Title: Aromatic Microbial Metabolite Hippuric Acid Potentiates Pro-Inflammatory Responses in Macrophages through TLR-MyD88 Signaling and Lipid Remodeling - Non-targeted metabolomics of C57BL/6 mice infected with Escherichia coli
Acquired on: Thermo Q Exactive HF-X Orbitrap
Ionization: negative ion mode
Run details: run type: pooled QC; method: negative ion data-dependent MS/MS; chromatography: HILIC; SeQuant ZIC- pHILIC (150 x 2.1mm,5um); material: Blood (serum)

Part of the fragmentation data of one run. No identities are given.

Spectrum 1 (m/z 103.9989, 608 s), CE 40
[60.0088,10000]
[61.8830,7388]
[63.7708,7148]
[64.8283,8584]
[71.3788,8008]
[97.1541,7744]

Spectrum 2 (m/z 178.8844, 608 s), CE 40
[78.9591,10000]
[87.0088,616]
[88.0124,555]
[99.9260,507]
[162.0490,792]

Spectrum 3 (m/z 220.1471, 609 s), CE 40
[55.0471,145]
[74.9724,94]
[78.9590,450]
[148.0531,796]
[205.1236,2897]
[220.1475,10000]

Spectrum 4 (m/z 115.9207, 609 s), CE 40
[59.1495,323]
[99.9258,3608]
[115.9207,10000]

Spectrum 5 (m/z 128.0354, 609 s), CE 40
[64.9457,3303]
[128.0352,10000]

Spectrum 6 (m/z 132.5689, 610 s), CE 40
[71.0140,5688]
[72.9932,1109]
[89.0246,747]
[115.0036,10000]

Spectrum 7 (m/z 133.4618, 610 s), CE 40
[54.0480,2705]
[58.3281,2458]
[71.0138,6284]
[81.3925,2856]
[94.8035,2930]
[115.0038,10000]
[121.2360,2849]

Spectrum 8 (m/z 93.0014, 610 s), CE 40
[65.0396,10000]
[73.0116,2193]
[74.9908,3559]
[76.9877,3221]

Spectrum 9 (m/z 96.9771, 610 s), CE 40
[78.9591,10000]

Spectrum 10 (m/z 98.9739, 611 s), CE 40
[77.8877,369]
[78.9592,3525]
[80.9633,10000]
[98.9738,1849]

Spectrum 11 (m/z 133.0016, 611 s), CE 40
[71.0138,4258]
[72.9932,2026]
[89.0247,896]
[115.0037,10000]

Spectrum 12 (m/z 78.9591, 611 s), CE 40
[78.9591,10000]

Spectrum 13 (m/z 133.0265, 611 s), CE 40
[71.0138,6118]
[72.9929,944]
[115.0037,10000]

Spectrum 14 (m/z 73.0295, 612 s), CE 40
[58.2526,378]
[73.0295,10000]

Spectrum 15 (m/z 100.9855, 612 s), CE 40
[53.9726,6593]
[73.0293,10000]

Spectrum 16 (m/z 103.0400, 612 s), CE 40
[56.9936,9043]
[60.0827,10000]
[60.9970,9805]
[69.9057,8657]
[74.8757,9272]
[75.0896,9326]
[79.8743,9297]
[80.1077,8447]
[82.0706,8921]
[88.0774,8032]

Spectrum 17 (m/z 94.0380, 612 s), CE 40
[53.0554,331]
[70.8953,311]
[76.9700,1970]
[94.0379,10000]

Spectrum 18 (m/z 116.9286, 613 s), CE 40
[76.2067,474]
[91.5255,440]
[92.1116,425]
[98.4522,411]
[100.9258,10000]
[105.1034,397]

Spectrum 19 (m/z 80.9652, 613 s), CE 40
[62.9640,445]
[78.9590,9673]
[80.9650,10000]

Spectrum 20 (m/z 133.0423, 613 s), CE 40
[71.0139,5029]
[72.9930,1885]
[115.0037,10000]

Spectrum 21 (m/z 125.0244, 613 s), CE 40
[60.7991,9619]
[61.5521,9102]
[107.6907,10000]

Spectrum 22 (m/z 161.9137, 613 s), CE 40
[115.9207,10000]
[161.9138,1080]

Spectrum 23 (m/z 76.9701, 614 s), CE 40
[59.9671,223]
[59.9851,81]
[76.9700,10000]

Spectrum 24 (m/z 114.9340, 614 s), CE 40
[51.0145,1427]
[68.9501,1342]
[71.0139,9082]
[97.9314,2627]
[114.9339,10000]

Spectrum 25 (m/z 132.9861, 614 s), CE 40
[71.0138,5796]
[72.9930,1454]
[115.0036,10000]

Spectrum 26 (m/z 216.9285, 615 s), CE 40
[78.9591,6582]
[96.9696,10000]
[116.9286,1986]
[198.9204,1204]
[199.8512,2771]

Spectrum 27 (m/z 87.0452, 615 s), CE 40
[53.3284,748]
[73.4527,822]
[78.9591,10000]
[87.0452,9785]

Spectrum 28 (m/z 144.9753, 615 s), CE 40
[52.9879,7324]
[61.0221,7441]
[67.9094,6450]
[72.9666,6489]
[82.8689,7661]
[88.0459,10000]
[118.0528,9155]
[118.9644,7729]
[134.8704,7725]
[138.8726,6338]

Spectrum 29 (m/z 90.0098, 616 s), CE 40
[50.9014,216]
[66.0253,213]
[90.0098,10000]

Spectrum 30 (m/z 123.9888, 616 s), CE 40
[85.6411,5829]
[94.0297,10000]
[96.0453,8095]

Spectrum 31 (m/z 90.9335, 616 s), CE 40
[59.9672,797]
[74.9908,10000]
[90.9335,2500]

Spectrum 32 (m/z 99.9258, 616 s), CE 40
[58.0294,335]
[99.9259,10000]

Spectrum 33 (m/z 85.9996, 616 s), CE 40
[58.7485,409]
[65.0610,410]
[85.9996,10000]

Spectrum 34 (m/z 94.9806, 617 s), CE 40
[77.9696,10000]
[78.9591,1042]

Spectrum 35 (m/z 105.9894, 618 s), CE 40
[59.9964,10000]
[61.9884,499]
[78.9590,1114]
[105.9894,1349]

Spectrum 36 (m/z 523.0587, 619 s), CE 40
[56.3314,6304]
[60.5510,6689]
[61.5230,5752]
[90.5023,6084]
[90.7555,7100]
[105.8341,6362]
[124.0760,8291]
[183.4363,7065]
[228.8996,10000]
[304.2508,8945]

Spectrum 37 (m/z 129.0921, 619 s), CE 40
[76.7669,2083]
[129.0921,10000]

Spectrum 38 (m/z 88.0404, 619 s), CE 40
[53.3614,978]
[68.2578,1250]
[72.4480,1066]
[85.8426,1134]
[88.0405,10000]

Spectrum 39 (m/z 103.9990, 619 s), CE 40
[51.8171,7446]
[60.0089,9351]
[62.3315,7422]
[100.4592,10000]

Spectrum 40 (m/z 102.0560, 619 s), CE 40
[71.0928,3279]
[73.0295,5811]
[102.0563,10000]

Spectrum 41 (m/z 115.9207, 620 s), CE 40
[52.6092,394]
[99.9257,4246]
[115.9208,10000]

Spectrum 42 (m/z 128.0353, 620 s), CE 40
[56.0983,2932]
[56.8765,2913]
[64.6637,3091]
[69.9817,3640]
[88.5511,3289]
[91.1638,3091]
[118.3204,3440]
[122.7401,4062]
[128.0356,10000]

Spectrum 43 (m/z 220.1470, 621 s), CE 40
[55.0363,108]
[78.9591,339]
[148.0527,781]
[205.1235,3002]
[205.1456,153]
[220.1472,10000]

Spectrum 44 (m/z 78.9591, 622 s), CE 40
[78.9191,66]
[78.9591,10000]

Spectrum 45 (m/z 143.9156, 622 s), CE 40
[71.8723,2524]
[83.1843,2477]
[99.9257,10000]
[115.7511,2930]

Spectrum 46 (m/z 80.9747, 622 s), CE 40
[62.9640,828]
[66.9957,367]
[78.9591,10000]
[80.9746,7974]

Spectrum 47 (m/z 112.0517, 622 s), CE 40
[74.0740,1178]
[74.6550,1237]
[95.8234,1395]
[112.0516,10000]

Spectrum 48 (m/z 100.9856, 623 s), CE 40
[56.9955,8541]
[59.0136,7168]
[73.0294,10000]
[87.0087,5624]

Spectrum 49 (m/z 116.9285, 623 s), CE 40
[100.9259,10000]

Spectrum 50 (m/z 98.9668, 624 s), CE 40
[78.9589,4683]
[80.9633,10000]
[89.1032,1266]

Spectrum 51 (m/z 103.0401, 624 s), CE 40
[62.1116,8481]
[72.1018,8735]
[75.4995,9385]
[96.1329,10000]
[103.0402,8628]

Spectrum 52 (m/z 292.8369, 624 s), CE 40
[78.9590,3218]
[96.9696,6621]
[114.9343,1506]
[116.9286,1293]
[176.8951,1011]
[176.9359,2203]
[194.9466,2178]
[257.8242,2698]
[274.8264,10000]
[292.8373,2786]

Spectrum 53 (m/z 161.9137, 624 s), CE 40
[115.9207,10000]
[161.9140,1702]

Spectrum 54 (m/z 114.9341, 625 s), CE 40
[62.9339,192]
[71.0135,288]
[97.9313,3438]
[114.9340,10000]

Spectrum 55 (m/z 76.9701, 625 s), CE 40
[59.9672,320]
[59.9851,109]
[76.9701,10000]

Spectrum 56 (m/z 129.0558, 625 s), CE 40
[56.1287,10000]
[58.7470,8022]
[59.3260,9371]
[81.3669,8375]
[90.6121,7547]

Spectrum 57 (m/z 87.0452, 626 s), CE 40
[75.6621,606]
[76.3277,630]
[76.5104,527]
[78.9591,10000]
[80.5806,514]
[84.2892,555]
[87.0452,7144]

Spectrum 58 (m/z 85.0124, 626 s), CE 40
[74.6116,10000]
[76.4378,9588]

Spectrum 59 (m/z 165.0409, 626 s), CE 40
[74.9908,825]
[75.0087,658]
[91.0219,533]
[121.0295,7441]
[149.0096,10000]
[165.0406,1818]

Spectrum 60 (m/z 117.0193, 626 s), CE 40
[99.9258,10000]

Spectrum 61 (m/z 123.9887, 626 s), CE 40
[65.0811,4555]
[79.9575,10000]
[94.0297,9080]
[96.0455,7661]

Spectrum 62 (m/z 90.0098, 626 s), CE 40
[62.8456,208]
[71.6510,197]
[75.9908,212]
[90.0098,10000]

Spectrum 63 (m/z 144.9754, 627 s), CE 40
[56.1592,8525]
[62.6956,8423]
[64.6404,9282]
[85.4110,8999]
[107.6114,10000]

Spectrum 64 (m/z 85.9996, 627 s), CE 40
[78.1977,480]
[79.5160,498]
[85.9997,10000]

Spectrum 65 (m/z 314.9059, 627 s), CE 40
[78.9590,7036]
[96.9696,7075]
[116.9287,1387]
[194.9041,617]
[198.9188,2686]
[216.9084,883]
[216.9319,2756]
[234.9238,1044]
[278.8671,10000]
[296.8740,6807]

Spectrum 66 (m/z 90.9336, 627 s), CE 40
[59.9671,828]
[74.9908,10000]
[90.9334,3357]

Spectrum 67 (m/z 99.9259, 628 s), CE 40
[63.2747,167]
[78.3576,177]
[99.9258,10000]

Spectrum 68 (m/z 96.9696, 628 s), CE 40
[78.9591,10000]
[96.9696,1411]

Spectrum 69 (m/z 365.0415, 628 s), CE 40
[82.0855,3184]
[101.9393,3440]
[165.9823,10000]
[167.9992,4082]
[183.9933,4045]
[282.2907,3655]
[304.2724,4519]
[321.0506,9448]

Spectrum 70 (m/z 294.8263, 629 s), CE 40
[78.9590,965]
[116.9286,3093]
[156.9462,577]
[174.9586,583]
[176.8953,1874]
[194.9061,1020]
[244.8311,515]
[259.8180,2937]
[276.8207,10000]

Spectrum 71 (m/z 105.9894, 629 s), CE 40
[59.9964,10000]
[78.9591,804]
[105.9896,1082]

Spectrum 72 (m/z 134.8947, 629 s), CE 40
[75.0089,2009]
[90.9230,270]
[93.0342,323]
[99.9255,421]
[134.8948,10000]

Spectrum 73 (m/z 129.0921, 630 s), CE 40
[51.7343,2173]
[63.9655,2388]
[73.1901,2460]
[126.7570,2256]
[129.0921,10000]

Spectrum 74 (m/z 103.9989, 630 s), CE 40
[60.0089,10000]
[60.2580,7139]
[61.6522,7861]
[61.6562,8110]
[63.3085,7827]
[76.5229,8115]
[79.6155,6870]
[92.9129,7363]

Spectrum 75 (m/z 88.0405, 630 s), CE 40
[50.0171,1136]
[59.4427,1254]
[88.0405,10000]

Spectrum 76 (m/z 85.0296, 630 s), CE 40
[55.8709,4319]
[66.0712,4426]
[77.1730,4478]
[85.0295,10000]

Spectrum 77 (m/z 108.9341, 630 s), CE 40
[70.1909,2544]
[75.6838,2482]
[90.9234,10000]
[93.9637,2886]

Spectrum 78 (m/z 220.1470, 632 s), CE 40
[55.0364,124]
[55.0444,125]
[78.9593,473]
[105.8829,103]
[148.0531,708]
[205.1237,2881]
[220.1477,10000]

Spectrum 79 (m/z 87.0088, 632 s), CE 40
[77.0669,690]
[78.9590,10000]
[87.0084,1359]

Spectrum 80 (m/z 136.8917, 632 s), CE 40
[78.9589,2390]
[136.8916,10000]

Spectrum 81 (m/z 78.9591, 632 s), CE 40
[78.9191,60]
[78.9591,10000]

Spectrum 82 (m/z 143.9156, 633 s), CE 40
[50.7016,2426]
[51.9711,2260]
[68.2924,2081]
[78.7480,2422]
[99.9260,10000]

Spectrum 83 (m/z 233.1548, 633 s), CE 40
[78.9592,1302]
[96.9697,947]
[100.9334,538]
[115.9202,668]
[116.9282,305]
[214.9127,330]
[233.1550,10000]

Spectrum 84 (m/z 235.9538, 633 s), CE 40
[61.9882,10000]
[78.9592,2096]
[81.9206,746]
[191.8500,864]
[221.1500,7104]

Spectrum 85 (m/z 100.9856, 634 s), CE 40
[56.9955,7457]
[59.0139,5091]
[73.0294,10000]
[80.0627,5417]

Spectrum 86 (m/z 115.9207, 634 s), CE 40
[72.0005,920]
[72.8925,872]
[99.9257,5791]
[115.9207,10000]

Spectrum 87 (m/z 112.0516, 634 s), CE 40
[59.0933,1306]
[78.0028,1332]
[112.0517,10000]

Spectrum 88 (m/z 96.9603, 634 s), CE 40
[78.9591,10000]

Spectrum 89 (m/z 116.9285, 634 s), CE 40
[100.9259,10000]

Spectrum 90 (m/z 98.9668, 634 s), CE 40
[78.9591,4072]
[80.9634,10000]

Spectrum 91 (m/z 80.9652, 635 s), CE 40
[62.9638,508]
[78.9590,9224]
[80.9652,10000]

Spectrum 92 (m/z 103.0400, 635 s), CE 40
[56.5959,7969]
[61.4938,8145]
[94.3202,8159]
[97.4918,10000]
[101.1451,8711]

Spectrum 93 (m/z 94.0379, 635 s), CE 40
[51.9017,336]
[66.0349,771]
[76.9700,1683]
[94.0379,10000]

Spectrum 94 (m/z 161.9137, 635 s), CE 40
[115.9207,10000]
[161.9138,1650]

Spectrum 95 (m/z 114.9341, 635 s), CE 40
[65.0885,155]
[97.9314,3157]
[114.9341,10000]

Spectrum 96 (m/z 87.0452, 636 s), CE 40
[56.9178,692]
[78.9591,10000]
[87.0452,7944]

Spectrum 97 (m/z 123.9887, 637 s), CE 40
[52.3368,7875]
[59.4249,8164]
[59.6181,10000]

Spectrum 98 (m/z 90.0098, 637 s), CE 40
[55.4631,221]
[60.2863,246]
[70.7031,268]
[90.0098,10000]

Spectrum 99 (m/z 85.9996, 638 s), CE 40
[63.1433,473]
[85.9996,10000]

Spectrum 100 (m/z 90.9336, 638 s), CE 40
[59.9672,667]
[74.9908,10000]
[90.9336,3440]

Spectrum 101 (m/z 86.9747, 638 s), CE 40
[55.9934,657]
[78.9590,10000]

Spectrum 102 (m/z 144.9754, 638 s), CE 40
[60.5850,10000]

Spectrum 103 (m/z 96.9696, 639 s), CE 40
[78.9591,10000]
[96.9697,1422]

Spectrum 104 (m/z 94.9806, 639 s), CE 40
[53.1650,305]
[77.9696,10000]
[78.9589,353]

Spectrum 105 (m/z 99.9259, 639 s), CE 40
[74.1204,377]
[99.9259,10000]

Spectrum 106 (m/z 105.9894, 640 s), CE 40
[59.9964,10000]
[78.9590,843]
[105.9896,783]

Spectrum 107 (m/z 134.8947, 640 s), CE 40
[71.1005,297]
[75.0088,496]
[90.9335,328]
[99.9257,383]
[122.8683,278]
[134.8948,10000]

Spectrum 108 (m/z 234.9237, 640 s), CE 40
[78.9591,2527]
[99.9254,388]
[156.9364,412]
[178.1004,484]
[190.8491,2238]
[205.1236,837]
[208.8593,566]
[216.9117,1505]
[220.1472,10000]
[234.9242,5020]

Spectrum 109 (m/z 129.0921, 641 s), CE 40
[53.3962,2759]
[74.2310,2910]
[91.0362,2817]
[117.2086,2440]
[117.7911,2805]
[122.4548,2666]
[129.0924,10000]

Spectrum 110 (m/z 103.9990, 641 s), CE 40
[57.3627,8101]
[60.0088,10000]

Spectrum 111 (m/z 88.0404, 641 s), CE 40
[83.3856,1703]
[88.0405,10000]

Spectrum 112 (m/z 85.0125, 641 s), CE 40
[60.4876,9785]
[60.8116,8906]
[61.0912,10000]
[61.8309,9354]

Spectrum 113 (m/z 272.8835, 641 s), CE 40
[116.9286,10000]
[236.8622,359]
[254.8719,374]
[272.8837,3281]

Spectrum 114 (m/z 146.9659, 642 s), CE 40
[76.7566,10000]
[79.1931,8958]
[94.0718,9939]
[103.7630,8918]

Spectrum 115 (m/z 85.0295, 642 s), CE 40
[50.4706,4768]
[68.2513,5469]
[79.2742,4792]
[85.0294,10000]

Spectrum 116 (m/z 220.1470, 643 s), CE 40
[55.0364,145]
[55.0443,171]
[78.9591,485]
[148.0531,636]
[155.9329,95]
[183.8799,111]
[205.1235,3168]
[220.1478,10000]

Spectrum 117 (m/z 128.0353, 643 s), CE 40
[68.6484,6553]
[78.3970,6089]
[128.0351,10000]

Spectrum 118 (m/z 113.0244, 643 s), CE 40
[60.7472,2079]
[61.5375,2046]
[68.9956,10000]
[74.3337,1970]
[100.4974,2021]
